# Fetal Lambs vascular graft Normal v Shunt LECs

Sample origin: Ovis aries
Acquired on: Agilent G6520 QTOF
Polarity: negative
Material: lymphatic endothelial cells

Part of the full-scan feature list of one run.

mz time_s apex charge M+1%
508.844 785 1.5e3 - -
484.964 785 1.3e3 - -
716.837 785 1.3e3 - -
886.847 786 4.1e3 1 22
251.062 786 3.4e3 - -
439.028 786 2.7e3 - -
820.874 786 2.2e3 - -
425.012 786 2.1e3 - -
309.104 786 1.8e3 - -
455.054 786 1.5e3 - -
205.048 786 1.3e3 - -
1098.775 787 4.2e3 - -
253.078 787 2.9e3 - -
1032.802 787 2.4e3 - -
479.014 787 2.3e3 - -
269.013 787 1.4e3 - -
163.048 788 3.8e3 - -
926.841 788 3.7e3 1 19
203.056 788 2.6e3 - -
956.972 788 2.3e3 - -
249.079 788 1.9e3 - -
671.067 788 1.8e3 - -
525.114 788 1.4e3 - -
780.882 789 3.6e3 - -
373.056 789 3.5e3 - -
273.043 789 2.8e3 - -
263.034 789 2.3e3 - -
193.001 789 1.8e3 - -
314.188 790 2.1e3 - -
252.902 790 2.0e3 - -
1067.714 790 1.4e3 - -
674.918 791 4.7e3 - -
825.727 791 2.7e3 - -
992.812 791 2.1e3 1 32
939.830 791 1.8e3 - -
333.066 792 4.7e3 - -
235.007 792 2.9e3 - -
1138.767 792 2.7e3 - -
906.841 792 1.6e3 - -
959.826 792 1.3e3 - -
714.909 793 2.9e3 - -
769.818 793 2.8e3 - -
249.011 793 2.1e3 - -
833.867 793 1.7e3 - -
1140.705 793 1.3e3 - -
853.863 794 1.8e3 - -
280.970 794 1.3e3 - -
254.901 795 2.2e3 - -
412.820 795 1.6e3 - -
165.062 795 1.4e3 - -
221.019 796 4.5e3 - -
190.956 796 2.2e3 - -
643.857 796 1.5e3 - -
855.786 797 2.7e3 - -
984.686 797 1.5e3 - -
1012.800 797 1.5e3 - -
1193.667 797 1.3e3 - -
562.800 798 3.6e3 - -
1034.730 798 1.6e3 - -
1120.690 798 1.5e3 - -
840.731 798 1.3e3 - -
875.783 799 2.5e3 - -
908.761 799 2.1e3 - -
479.005 799 1.9e3 - -
143.106 799 1.8e3 - -
663.854 799 1.5e3 - -
749.822 800 3.2e3 - -
401.046 800 2.1e3 - -
1173.679 800 1.5e3 - -
858.717 800 1.5e3 - -
324.947 800 1.5e3 - -
299.175 800 1.4e3 - -
1087.713 800 1.4e3 - -
333.879 801 3.9e3 - -
474.939 801 3.4e3 - -
646.785 801 2.5e3 - -
192.996 801 2.2e3 - -
498.898 801 2.1e3 - -
534.815 801 1.5e3 - -
331.000 801 1.4e3 - -
802.799 802 3.2e3 - -
822.802 802 2.7e3 - -
522.864 802 2.0e3 - -
434.855 803 4.6e3 - -
1142.616 803 3.4e3 - -
696.836 803 3.0e3 - -
928.769 803 2.0e3 - -
300.985 803 1.9e3 - -
382.988 803 1.4e3 - -
826.731 804 2.3e3 - -
932.694 804 1.6e3 - -
478.821 804 1.5e3 - -
1087.704 804 1.4e3 - -
1003.667 805 2.1e3 - -
526.885 805 1.6e3 - -
1182.613 805 1.5e3 - -
496.832 805 1.5e3 - -
588.833 806 2.0e3 - -
961.752 806 2.0e3 - -
1014.725 806 1.9e3 - -
